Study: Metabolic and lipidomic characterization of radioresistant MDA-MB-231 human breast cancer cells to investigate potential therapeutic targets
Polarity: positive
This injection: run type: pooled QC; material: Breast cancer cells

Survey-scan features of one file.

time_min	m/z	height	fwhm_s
0.94	1156.3	2.0e4	2
0.94	504.5	2.0e4	5
0.94	1042.8	1.9e4	2
0.94	816.9	3.3e4	15
0.94	758.0	2.7e4	4
0.94	612.7	2.5e4	5
0.94	630.9	2.4e4	5
0.94	748.5	2.2e4	4
0.94	688.3	2.2e4	2
0.94	1170.5	2.1e4	2
0.94	821.8	2.0e4	6
0.95	809.0	2.9e4	3
0.95	798.5	2.8e4	10
0.95	684.0	2.6e4	3
0.95	832.6	2.2e4	6
0.95	747.5	2.2e4	5
0.95	1035.0	2.0e4	6
0.95	598.4	2.0e4	11
0.95	690.0	1.9e4	1
0.95	730.5	1.8e4	3
0.95	1168.3	2.3e4	1
0.95	811.5	2.2e4	4
0.95	754.5	2.1e4	4
0.95	642.0	2.0e4	1
0.95	1028.1	2.0e4	2
0.95	783.5	2.8e4	3
0.95	612.0	2.6e4	9
0.95	1034.5	2.4e4	18
0.95	1042.0	1.8e4	6
0.95	816.9	3.4e4	2
0.95	785.0	3.4e4	4
0.95	576.5	2.6e4	8
0.95	985.5	2.5e4	3
0.95	780.6	2.0e4	12
0.95	721.5	1.9e4	2
0.95	624.8	2.5e4	2
0.95	594.1	2.4e4	1
0.95	835.2	2.2e4	5
0.95	616.9	2.1e4	1
0.95	773.1	1.9e4	8
0.96	1014.5	3.4e4	6
0.96	836.2	2.5e4	2
0.96	627.1	2.5e4	10
0.96	522.8	2.0e4	1
0.96	986.1	2.0e4	1
0.96	484.7	1.9e4	3
0.96	598.3	1.9e4	2
0.96	1096.4	1.9e4	2
0.96	537.2	2.3e4	7
0.96	834.7	2.0e4	1
0.96	759.3	3.6e4	10
0.96	799.2	2.6e4	10
0.96	615.0	2.5e4	8
0.96	768.3	2.4e4	2
0.96	833.4	2.2e4	12
0.96	537.4	2.0e4	2
0.96	585.0	2.5e4	4
0.96	797.4	2.3e4	8
0.96	706.5	2.2e4	4
0.96	1008.5	2.1e4	4
0.96	1008.7	2.5e4	6
0.96	1071.5	2.1e4	3
0.96	733.9	2.0e4	1
0.96	792.2	2.0e4	3
0.96	813.5	2.0e4	5
0.97	1036.2	3.0e4	6
0.97	562.7	2.5e4	5
0.97	626.1	2.3e4	10
0.97	809.5	2.3e4	3
0.97	533.2	2.1e4	3
0.97	1027.6	2.0e4	1
0.97	1045.1	1.9e4	2
0.97	746.6	3.8e4	6
0.97	608.9	3.4e4	12
0.97	591.0	2.8e4	4
0.97	772.7	2.8e4	5
0.97	1029.5	2.6e4	1
0.97	835.9	2.6e4	4
0.97	784.1	2.2e4	1
0.97	671.0	2.1e4	6
0.97	830.7	1.9e4	1
0.97	1036.2	2.7e4	9
0.97	576.0	2.6e4	9
0.97	1038.7	2.4e4	1
0.97	703.6	2.3e4	1
0.97	821.4	2.3e4	3
0.97	1168.3	2.2e4	5
0.97	834.6	2.1e4	5
0.97	798.2	2.0e4	2
0.97	985.3	3.0e4	8
0.97	703.6	2.6e4	6
0.97	599.1	1.9e4	3
0.97	593.8	2.5e4	9
0.97	792.5	2.2e4	5
0.97	617.0	2.0e4	3
0.97	480.6	1.9e4	6
0.97	812.8	1.9e4	1
0.98	832.8	2.7e4	6
0.98	720.0	2.6e4	2
0.98	622.8	2.4e4	9
0.98	769.5	2.1e4	8
0.98	809.7	1.9e4	1
0.98	734.5	3.3e4	6
0.98	592.8	3.2e4	6
0.98	610.5	3.1e4	3
0.98	625.1	2.5e4	8
0.98	944.1	2.2e4	3
0.98	628.0	2.2e4	8
0.98	617.8	1.9e4	2
0.98	904.1	1.8e4	2
0.98	782.6	3.3e4	5
0.98	896.0	2.9e4	6
0.98	813.4	2.6e4	3
0.98	608.5	2.5e4	2
0.98	748.5	2.4e4	4
0.98	1033.3	2.1e4	2
0.98	825.2	2.1e4	5
0.98	796.3	2.0e4	5
0.98	622.6	1.8e4	2
0.98	627.1	2.8e4	6
0.98	774.2	2.3e4	6
0.98	794.6	2.2e4	6
0.98	828.3	2.2e4	2
0.98	777.3	2.2e4	9
0.98	1094.0	1.9e4	1
0.98	778.3	1.8e4	2
0.98	595.8	3.0e4	11
0.98	1014.0	2.8e4	1
0.98	833.2	2.6e4	5
0.98	600.8	2.3e4	7
0.98	1040.4	2.2e4	5
0.98	797.3	2.1e4	7
0.98	564.0	2.0e4	4
0.98	985.7	2.0e4	2
0.98	1056.5	1.9e4	2
0.98	1035.1	1.8e4	1
0.99	985.4	2.7e4	8
0.99	810.4	2.6e4	5
0.99	796.6	2.2e4	7
0.99	765.8	1.8e4	1
0.99	613.1	3.0e4	6
0.99	720.1	2.8e4	1
0.99	795.6	2.6e4	12
0.99	624.9	2.3e4	10
0.99	686.1	2.0e4	8
0.99	1086.6	2.0e4	3
0.99	830.5	1.8e4	5
0.99	812.4	1.8e4	7
0.99	1036.5	2.7e4	12
0.99	624.4	2.6e4	16
0.99	832.4	2.6e4	5
0.99	746.9	2.6e4	1
0.99	703.4	2.5e4	3
0.99	1091.1	2.3e4	1
0.99	578.9	3.7e4	2
0.99	774.7	2.8e4	17
0.99	826.1	2.6e4	1
0.99	799.4	2.4e4	2
0.99	532.2	3.3e4	5
0.99	735.5	2.0e4	13
1.00	832.9	2.7e4	2
1.00	776.8	2.4e4	2
1.00	632.9	2.1e4	6
1.00	762.6	3.2e4	9
1.00	822.9	2.6e4	16
1.00	598.2	2.0e4	9
1.00	633.1	1.9e4	4
1.00	1057.0	1.8e4	2
1.00	576.8	3.5e4	3
1.00	759.8	3.1e4	1
1.00	585.0	2.6e4	5
1.00	842.7	2.2e4	1
1.00	750.5	2.1e4	4
1.00	670.1	2.0e4	1
1.00	748.3	2.4e4	5
1.00	706.5	2.3e4	6
1.00	627.5	2.2e4	2
1.00	742.4	1.9e4	2
1.00	794.3	1.8e4	2
1.00	721.5	2.8e4	5
1.00	784.1	2.6e4	2
1.00	775.4	2.2e4	2
1.00	641.2	2.0e4	2
1.00	811.8	1.9e4	2
1.01	562.7	2.9e4	3
1.01	733.2	2.9e4	2
1.01	768.5	2.7e4	4
1.01	1036.7	2.6e4	4
1.01	730.5	2.2e4	4
1.01	1071.0	1.8e4	2
1.01	792.2	1.8e4	4
1.01	580.1	1.8e4	1
1.01	610.3	3.5e4	6
1.01	834.2	2.6e4	6
1.01	812.6	2.1e4	3
1.01	896.6	2.1e4	8
1.01	600.7	1.8e4	1
1.01	595.2	3.2e4	1
1.01	775.1	2.6e4	4
1.01	630.9	2.2e4	11
1.01	744.5	2.1e4	5
1.01	599.0	1.9e4	2
1.01	832.0	2.9e4	6
1.01	615.0	2.5e4	4
1.01	687.7	2.2e4	14
1.01	775.9	2.1e4	7
1.01	809.5	2.1e4	6
1.01	679.9	1.9e4	9
1.01	1054.3	2.3e4	3
1.01	810.7	2.3e4	6
1.01	757.8	2.1e4	3
1.01	642.5	2.0e4	2
1.01	844.4	2.0e4	2
1.01	827.1	1.9e4	2
1.02	822.2	2.2e4	16
1.02	825.2	2.0e4	3
1.02	1042.1	1.9e4	5
1.02	1062.9	1.8e4	1
1.02	1014.9	1.8e4	1
1.02	746.5	3.6e4	14
1.02	895.9	3.5e4	14
1.02	895.4	3.2e4	5
1.02	816.3	2.9e4	1
1.02	811.4	2.2e4	9
1.02	1037.9	1.9e4	6
1.02	763.0	1.9e4	3
1.02	986.7	1.8e4	3
1.02	1036.3	3.0e4	6
1.02	806.5	2.8e4	2
1.02	577.0	2.7e4	1
1.02	824.2	2.2e4	13
1.02	1041.6	2.1e4	7
1.02	906.1	1.9e4	1
1.02	504.6	2.6e4	8
1.02	684.3	2.2e4	1
1.02	835.2	2.1e4	2
1.02	810.7	2.1e4	1
1.02	686.8	2.0e4	9
1.02	1156.7	1.9e4	1
1.02	623.8	1.9e4	18
1.02	822.0	1.9e4	2
1.03	1013.7	3.5e4	1
1.03	721.2	3.0e4	3
1.03	687.2	2.3e4	6
1.03	840.9	1.9e4	5
1.03	1170.0	2.7e4	1
1.03	817.3	3.6e4	3
1.03	592.9	3.1e4	7
1.03	821.1	2.9e4	7
1.03	797.6	2.6e4	2
1.03	833.0	2.4e4	9
1.03	564.2	2.3e4	1
1.03	671.7	1.9e4	3
1.03	762.5	3.5e4	5
1.03	744.4	2.4e4	2
1.03	613.3	2.3e4	2
1.03	730.5	2.0e4	6
1.03	809.8	2.0e4	2
1.03	793.4	1.8e4	3
1.03	720.7	3.2e4	3
1.03	775.1	2.6e4	3
1.03	733.1	2.5e4	3
1.03	810.3	2.4e4	3
1.03	986.3	2.1e4	7
1.03	777.1	2.0e4	7
1.03	591.7	2.0e4	3
1.03	763.1	2.0e4	3
1.03	1006.8	1.9e4	3
1.04	508.8	2.6e4	1
1.04	896.7	2.6e4	3
1.04	684.1	2.4e4	7
1.04	677.1	2.1e4	9
1.04	565.2	2.0e4	3
1.04	986.1	1.9e4	4
1.04	718.4	3.1e4	3
1.04	706.5	2.5e4	10
1.04	808.8	2.3e4	3
1.04	781.3	2.2e4	2
1.04	815.2	2.9e4	15
1.04	579.0	2.8e4	1
1.04	798.2	2.4e4	8
1.04	685.0	2.4e4	6
1.04	1034.2	2.3e4	3
1.04	1034.6	2.1e4	9
1.04	598.5	2.0e4	10
1.04	1056.2	2.0e4	7
1.04	733.5	3.6e4	10
1.04	828.2	2.4e4	2
1.04	622.7	1.9e4	7
1.04	615.3	1.9e4	5
1.04	1033.4	1.8e4	8
1.04	820.1	3.7e4	2
1.04	595.1	2.9e4	1
1.04	790.8	2.4e4	1
1.04	1042.7	2.2e4	3
1.04	944.0	2.1e4	2
1.04	627.9	1.9e4	4
1.05	768.4	3.0e4	5
1.05	609.0	3.3e4	10
1.05	816.3	3.0e4	4
1.05	719.9	2.5e4	4
1.05	814.5	2.4e4	2
1.05	607.1	2.2e4	18
1.05	797.0	2.0e4	2
1.05	1015.4	1.9e4	5
1.05	812.7	1.8e4	1
1.05	1013.9	3.1e4	3
1.05	896.0	3.1e4	5
1.05	985.5	3.0e4	2
1.05	616.6	2.3e4	3
1.05	806.3	2.2e4	6
1.05	1038.3	2.1e4	3
1.05	768.9	2.0e4	3
1.05	818.0	3.4e4	3
1.05	718.5	3.0e4	7
1.05	822.5	2.8e4	2
1.05	799.3	2.5e4	3
1.05	774.4	2.4e4	6
1.05	782.9	2.2e4	3
1.05	735.4	2.1e4	8
1.05	628.3	2.1e4	4
1.05	792.7	2.1e4	14
1.05	828.8	1.8e4	3
1.05	522.9	2.6e4	1
1.05	794.6	2.4e4	2
1.05	780.4	2.2e4	7
1.05	606.3	2.1e4	3
1.06	595.3	3.7e4	2
1.06	832.8	2.7e4	5
1.06	821.3	2.6e4	1
1.06	797.6	2.5e4	16
1.06	590.4	1.9e4	3
1.06	1039.0	1.8e4	5
1.06	759.5	3.3e4	9
1.06	578.0	2.9e4	5
1.06	1036.4	2.3e4	2
1.06	613.9	2.2e4	3
1.06	813.6	2.0e4	3
1.06	814.9	3.3e4	18
1.06	808.5	2.9e4	8
1.06	832.6	2.7e4	6
1.06	485.1	2.3e4	6
1.06	796.0	1.9e4	4
1.06	744.4	1.8e4	5
1.06	734.6	3.4e4	5
1.06	592.8	3.1e4	10
1.06	805.4	3.0e4	1
1.06	564.2	2.9e4	9
1.06	480.6	2.7e4	4
1.06	577.6	2.6e4	8
1.06	703.5	2.6e4	9
1.06	576.1	2.2e4	4
1.06	504.7	2.1e4	1
1.06	578.3	3.1e4	5
1.06	608.6	3.0e4	5
1.06	895.0	2.9e4	4
1.06	704.5	2.7e4	8
1.06	613.2	2.3e4	3
1.06	748.5	2.2e4	10
1.06	590.7	2.2e4	4
1.06	1168.2	2.0e4	3
1.06	821.8	1.9e4	4
1.06	1040.2	1.9e4	2
1.06	537.1	1.9e4	3
1.07	895.7	3.3e4	4
1.07	823.2	2.4e4	7
1.07	642.1	2.3e4	10
1.07	1039.5	2.3e4	5
1.07	750.4	2.1e4	7
1.07	707.5	1.9e4	5
1.07	611.9	3.1e4	8
1.07	508.6	2.8e4	7
1.07	596.2	2.5e4	4
1.07	778.3	1.9e4	2
1.07	796.6	2.6e4	11
1.07	812.4	2.1e4	4
1.07	623.3	1.9e4	2
1.07	721.5	3.5e4	1
1.07	777.1	2.1e4	6
1.07	640.8	2.1e4	15
1.07	641.8	1.8e4	5
1.07	593.3	2.7e4	7
1.07	815.2	2.4e4	6
1.07	769.6	2.1e4	1
1.07	897.0	2.1e4	1
1.08	759.4	3.4e4	10
1.08	594.2	3.4e4	2
1.08	805.3	3.0e4	10
1.08	564.3	2.6e4	8
1.08	831.1	2.1e4	10
1.08	591.1	2.0e4	16
1.08	1038.2	1.9e4	4
1.08	686.7	1.8e4	3
1.08	1015.9	1.8e4	3
1.08	1035.8	3.6e4	6
1.08	805.8	2.1e4	4
1.08	828.2	1.8e4	2
1.08	821.1	3.2e4	3
1.08	817.8	3.0e4	9
1.08	1014.3	2.9e4	13
